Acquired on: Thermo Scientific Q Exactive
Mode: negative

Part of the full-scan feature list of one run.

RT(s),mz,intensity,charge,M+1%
69,114.936,5.7e4,-,-
72,164.836,7.6e4,-,-
72,159.878,5.8e4,-,-
72,141.868,4.6e4,-,-
72,226.801,3.7e4,-,-
72,161.875,3.5e4,-,-
72,232.975,3.1e4,-,-
72,143.865,2.8e4,-,-
72,136.863,8.9e4,-,-
72,187.861,8.3e4,-,-
72,224.803,5.5e4,-,-
72,189.858,5.1e4,-,-
75,191.019,6.0e4,-,-
75,224.803,4.7e4,-,-
75,78.959,3.7e4,-,-
77,276.931,1.1e5,-,-
77,277.931,2.1e4,-,-
77,313.908,2.1e4,-,-
78,330.919,6.3e4,-,-
78,311.912,2.1e4,-,-
78,126.951,2.1e4,-,-
79,134.865,1.1e5,-,-
79,332.915,2.6e4,-,-
81,314.905,3.4e4,-,-
81,275.935,3.0e4,-,-
82,114.936,5.1e4,-,-
84,114.936,5.0e4,-,-
85,312.908,8.2e4,-,-
89,440.872,2.4e4,-,-
90,114.936,5.2e4,-,-
93,126.859,2.7e4,-,-
93,390.885,1.5e4,-,-
94,126.951,2.5e4,-,-
100,126.860,2.7e4,-,-
102,414.875,1.9e4,-,-
103,79.957,1.2e5,-,-
103,272.883,4.2e4,-,-
103,111.947,2.1e4,-,-
103,125.950,2.0e4,-,-
103,286.912,5.0e4,-,-
103,178.983,2.7e4,-,-
103,123.971,2.5e4,-,-
104,200.119,6.4e4,-,-
104,114.936,5.6e4,-,-
104,232.924,4.3e4,-,-
104,252.884,4.0e4,-,-
104,254.882,4.0e4,-,-
104,300.870,3.4e4,-,-
104,195.905,3.3e4,-,-
104,293.028,3.2e4,-,-
104,103.981,3.1e4,-,-
104,126.950,3.0e4,-,-
104,97.948,2.6e4,-,-
104,232.979,5.9e4,-,-
104,299.971,4.6e4,-,-
104,209.934,4.4e4,-,-
104,335.902,3.5e4,-,-
104,197.993,3.0e4,-,-
104,378.945,3.0e4,-,-
104,140.986,2.4e4,-,-
104,288.909,2.2e4,-,-
104,302.965,1.8e4,-,-
104,211.931,1.8e4,-,-
104,115.999,1.6e4,-,-
104,258.921,8.5e4,-,-
104,360.934,5.4e4,1,23
104,301.967,3.0e4,-,-
104,340.924,2.5e4,-,-
104,120.986,2.4e4,-,-
104,257.924,2.2e4,-,-
104,278.997,2.2e4,-,-
104,133.077,2.0e4,-,-
104,518.849,1.9e4,-,-
104,259.920,1.8e4,-,-
105,254.961,2.0e4,-,-
105,201.020,1.8e4,-,-
106,126.951,2.3e4,-,-
107,346.043,1.8e4,-,-
107,261.949,1.6e4,-,-
107,339.927,1.1e5,-,-
107,143.991,6.7e4,-,-
107,103.015,5.8e4,-,-
107,313.931,5.3e4,-,-
107,183.037,5.3e4,-,-
107,303.997,5.2e4,-,-
107,357.937,5.1e4,-,-
107,417.904,4.5e4,-,-
107,381.974,4.2e4,-,-
107,320.047,4.2e4,-,-
107,237.950,3.2e4,-,-
107,338.930,2.6e4,-,-
107,425.123,2.5e4,-,-
107,298.060,2.1e4,-,-
108,74.024,4.5e4,-,-
108,114.926,2.6e4,-,-
109,101.024,1.2e5,-,-
109,76.012,1.7e4,-,-
109,112.040,3.7e4,-,-
109,131.071,2.9e4,-,-
110,134.024,3.2e4,-,-
110,107.025,2.0e4,-,-
110,111.020,1.2e5,-,-
110,143.071,8.6e4,-,-
110,92.975,5.3e4,-,-
110,74.024,5.2e4,-,-
110,114.019,4.8e4,-,-
110,114.936,4.0e4,-,-
110,113.024,4.0e4,-,-
110,121.072,3.3e4,-,-
110,215.009,2.0e4,-,-
110,77.015,2.0e4,-,-
110,288.909,1.6e4,-,-
111,105.038,7.6e4,-,-
111,171.020,3.8e4,-,-
111,164.071,3.6e4,-,-
111,179.056,2.7e4,-,-
111,87.020,2.3e4,-,-
111,156.990,1.0e5,-,-
111,92.034,3.9e4,-,-
111,196.072,1.6e4,-,-
112,128.035,3.3e4,-,-
112,94.972,2.1e4,-,-
112,177.092,2.0e4,-,-
113,236.105,4.9e4,-,-
113,137.035,4.3e4,-,-
113,114.936,3.9e4,-,-
113,102.056,2.7e4,-,-
113,88.040,1.8e4,-,-
113,167.065,4.6e4,-,-
113,109.040,4.4e4,-,-
113,82.041,1.7e4,-,-
114,131.090,4.3e4,-,-
114,126.859,2.4e4,-,-
114,120.986,3.2e4,-,-
114,225.124,2.3e4,-,-
114,116.035,2.3e4,-,-
114,227.086,2.3e4,-,-
114,118.051,1.9e4,-,-
114,130.060,1.8e4,-,-
115,191.057,3.2e4,-,-
115,110.024,2.5e4,-,-
115,126.056,2.3e4,-,-
115,135.050,3.7e4,-,-
116,120.987,2.7e4,-,-
116,126.860,2.0e4,-,-
117,298.943,9.7e4,-,-
117,97.029,2.0e4,-,-
117,116.043,1.8e4,-,-
117,124.040,1.7e4,-,-
117,316.017,3.3e4,-,-
117,677.433,1.7e4,-,-
117,82.030,1.6e4,-,-
117,100.946,8.3e4,-,-
117,239.067,2.7e4,-,-
118,117.075,1.8e4,-,-
119,491.283,3.2e4,-,-
119,647.247,2.3e4,-,-
119,421.226,6.1e4,1,24
120,439.112,9.7e4,1,21
120,481.159,3.1e4,-,-
120,467.143,2.8e4,-,-
120,351.220,2.5e4,-,-
120,659.246,2.3e4,-,-
120,295.174,2.0e4,-,-
120,279.163,1.1e5,-,-
120,98.955,3.4e4,-,-
120,332.174,2.5e4,-,-
120,409.226,1.7e4,-,-
121,337.205,9.6e4,1,25
121,307.194,5.1e4,-,-
121,535.282,4.0e4,-,-
121,323.189,3.6e4,-,-
121,317.139,3.0e4,-,-
121,347.151,1.8e4,-,-
121,325.375,1.8e4,-,-
121,559.330,1.6e4,-,-
121,425.257,3.1e4,-,-
121,383.143,1.8e4,-,-
122,513.164,4.6e4,1,33
122,251.148,4.2e4,-,-
122,499.149,9.2e4,1,26
122,327.190,7.7e4,-,-
122,321.210,7.1e4,1,20
122,381.231,5.4e4,1,21
122,353.215,4.4e4,-,-
122,239.077,3.1e4,-,-
122,541.195,2.8e4,1,40
122,369.127,1.9e4,-,-
122,168.989,1.7e4,-,-
122,367.216,1.7e4,-,-
122,122.036,1.6e4,-,-
122,605.352,1.6e4,-,-
122,308.001,1.2e5,1,10
122,326.110,4.7e4,-,-
122,387.184,3.7e4,-,-
122,121.072,3.3e4,-,-
122,265.286,2.4e4,-,-
122,126.951,2.3e4,-,-
122,329.068,2.3e4,-,-
122,651.374,1.8e4,-,-
